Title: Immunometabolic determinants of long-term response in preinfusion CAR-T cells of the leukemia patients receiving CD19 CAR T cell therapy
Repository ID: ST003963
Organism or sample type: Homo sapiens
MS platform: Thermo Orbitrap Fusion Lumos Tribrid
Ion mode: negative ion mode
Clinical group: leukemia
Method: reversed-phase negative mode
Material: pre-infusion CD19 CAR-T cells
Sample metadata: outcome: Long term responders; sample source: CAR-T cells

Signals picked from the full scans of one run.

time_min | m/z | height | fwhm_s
8.19 | 609.0393 | 1.0e5 | 17
8.19 | 393.0363 | 9.8e4 | 43
8.19 | 118.9245 | 9.2e4 | 35
8.19 | 134.8949 | 8.8e4 | 27
8.19 | 233.1548 | 8.3e4 | 118
8.20 | 453.0365 | 1.5e5 | 41
8.20 | 368.9800 | 1.4e5 | 29
8.20 | 320.9793 | 1.4e5 | 24
8.20 | 428.9810 | 9.2e4 | 23
8.20 | 459.0473 | 8.7e4 | 38
8.21 | 403.0018 | 3.5e5 | 50
8.21 | 427.0024 | 2.9e5 | 46
8.21 | 340.9854 | 2.5e5 | 26
8.21 | 444.9930 | 2.2e5 | 42
8.21 | 885.5522 | 1.0e5 | 43
8.21 | 416.9813 | 9.4e4 | 29
8.21 | 472.9869 | 8.3e4 | 6
8.22 | 372.9917 | 3.5e5 | 22
8.22 | 431.0149 | 3.4e5 | 62
8.22 | 202.0400 | 3.1e5 | 15
8.22 | 388.9864 | 2.4e5 | 23
8.22 | 491.0343 | 2.1e5 | 41
8.22 | 398.9901 | 2.0e5 | 60
8.22 | 433.0298 | 1.9e5 | 51
8.22 | 511.0408 | 1.9e5 | 51
8.22 | 473.0434 | 1.3e5 | 47
8.22 | 332.9787 | 9.4e4 | 11
8.22 | 627.0295 | 8.3e4 | 5
8.22 | 529.0684 | 8.0e4 | 15
8.22 | 555.0476 | 7.9e4 | 7
8.23 | 202.1150 | 2.1e5 | 7
8.23 | 231.0057 | 9.8e4 | 7
8.23 | 427.0407 | 9.7e4 | 86
8.23 | 242.9874 | 9.2e4 | 16
8.24 | 428.9990 | 2.7e5 | 62
8.24 | 483.0462 | 2.2e5 | 33
8.24 | 188.9980 | 8.7e4 | 11
8.25 | 453.0185 | 3.2e5 | 59
8.25 | 449.0241 | 3.2e5 | 41
8.25 | 437.0050 | 3.1e5 | 41
8.25 | 488.9993 | 2.8e5 | 50
8.25 | 367.0017 | 2.8e5 | 64
8.25 | 404.9989 | 2.7e5 | 41
8.25 | 191.1081 | 2.7e5 | 64
8.25 | 509.0247 | 2.5e5 | 49
8.25 | 495.0089 | 2.3e5 | 66
8.25 | 411.0270 | 2.0e5 | 53
8.25 | 445.0315 | 1.8e5 | 88
8.25 | 543.0473 | 1.7e5 | 49
8.25 | 395.0328 | 1.3e5 | 46
8.25 | 407.0333 | 1.3e5 | 71
8.25 | 439.0394 | 1.3e5 | 59
8.25 | 571.0410 | 1.2e5 | 50
8.25 | 581.0061 | 9.6e4 | 13
8.25 | 425.0427 | 8.4e4 | 31
8.26 | 499.0211 | 2.8e5 | 52
8.26 | 497.0055 | 2.6e5 | 43
8.26 | 525.0183 | 2.0e5 | 54
8.26 | 473.0245 | 2.0e5 | 48
8.26 | 463.0402 | 1.7e5 | 38
8.26 | 178.2923 | 1.1e5 | 9
8.26 | 507.0464 | 8.8e4 | 38
8.27 | 467.0342 | 2.5e5 | 45
8.27 | 535.0220 | 2.2e5 | 54
8.27 | 456.9931 | 2.1e5 | 47
8.27 | 481.0503 | 1.5e5 | 29
8.27 | 521.0442 | 1.1e5 | 60
8.27 | 505.0507 | 1.0e5 | 27
8.27 | 557.0629 | 8.5e4 | 4
8.27 | 194.9250 | 7.6e4 | 25
8.27 | 337.0296 | 7.4e4 | 7
8.28 | 467.0145 | 3.5e5 | 43
8.28 | 418.9965 | 2.9e5 | 62
8.28 | 477.0184 | 2.8e5 | 48
8.28 | 503.0155 | 2.6e5 | 55
8.28 | 439.0206 | 2.6e5 | 41
8.28 | 479.0343 | 2.3e5 | 50
8.28 | 471.0273 | 2.1e5 | 38
8.28 | 457.0308 | 2.0e5 | 55
8.28 | 480.9930 | 1.7e5 | 49
8.28 | 441.0371 | 1.5e5 | 50
8.28 | 577.0323 | 1.3e5 | 51
8.28 | 497.0616 | 9.7e4 | 33
8.28 | 485.0433 | 9.2e4 | 21
8.28 | 154.9929 | 8.7e4 | 9
8.28 | 623.0354 | 8.0e4 | 4
8.28 | 130.9929 | 7.1e4 | 3
8.29 | 452.9990 | 3.2e5 | 43
8.29 | 808.3129 | 3.2e5 | 16
8.29 | 408.9923 | 3.1e5 | 37
8.29 | 432.9929 | 3.0e5 | 40
8.29 | 445.0120 | 2.9e5 | 64
8.29 | 464.9990 | 2.7e5 | 40
8.29 | 393.0175 | 2.7e5 | 63
8.29 | 515.0152 | 2.6e5 | 72
8.29 | 511.0210 | 2.4e5 | 49
8.29 | 413.0238 | 2.1e5 | 49
8.29 | 513.0366 | 2.1e5 | 38
8.29 | 507.0277 | 2.1e5 | 46
8.29 | 493.0306 | 2.0e5 | 41
